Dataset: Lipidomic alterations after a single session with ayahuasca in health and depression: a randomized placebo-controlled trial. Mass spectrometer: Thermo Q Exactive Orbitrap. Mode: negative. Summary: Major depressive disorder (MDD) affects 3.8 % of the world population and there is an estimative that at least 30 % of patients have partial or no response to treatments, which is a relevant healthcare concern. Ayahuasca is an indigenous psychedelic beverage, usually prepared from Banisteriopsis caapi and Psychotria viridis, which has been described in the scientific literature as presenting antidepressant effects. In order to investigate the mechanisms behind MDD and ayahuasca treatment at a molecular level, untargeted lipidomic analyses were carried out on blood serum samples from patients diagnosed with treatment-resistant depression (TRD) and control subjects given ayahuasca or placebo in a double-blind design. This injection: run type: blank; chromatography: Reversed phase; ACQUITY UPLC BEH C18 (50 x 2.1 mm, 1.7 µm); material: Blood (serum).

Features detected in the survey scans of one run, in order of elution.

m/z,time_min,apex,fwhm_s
300.9122,10.37,2.5e5,10
387.3299,10.37,2.5e5,36
346.8787,10.37,2.3e5,7
290.8834,10.37,2.3e5,10
239.1288,10.37,2.2e5,16
300.2625,10.37,2.0e5,20
415.1977,10.37,1.7e5,6
725.2841,10.38,2.7e5,9
469.3112,10.38,2.2e5,9
804.2634,10.39,3.2e5,13
780.5894,10.39,2.9e5,4
973.7847,10.39,2.8e5,4
686.5686,10.39,2.6e5,11
141.0533,10.39,2.6e5,18
387.2026,10.39,2.4e5,28
304.9642,10.40,2.7e5,29
327.2543,10.40,2.6e5,8
364.8888,10.40,2.4e5,8
719.6560,10.40,2.4e5,4
275.1502,10.40,2.0e5,10
314.9806,10.42,4.0e5,47
376.8915,10.42,2.6e5,13
403.1969,10.42,2.5e5,14
487.2898,10.42,2.4e5,8
350.9479,10.42,2.3e5,8
239.0959,10.43,3.2e5,16
547.2612,10.43,3.2e5,30
407.2824,10.43,3.0e5,13
431.2283,10.43,2.8e5,27
264.1607,10.43,2.5e5,8
257.0521,10.43,2.3e5,6
229.1080,10.43,2.3e5,4
733.5664,10.44,3.8e5,18
769.3168,10.44,3.8e5,8
585.3313,10.44,3.8e5,14
311.2958,10.44,3.6e5,4
224.0234,10.44,3.1e5,16
360.0166,10.44,3.1e5,8
644.3573,10.44,2.6e5,10
767.2871,10.44,2.6e5,6
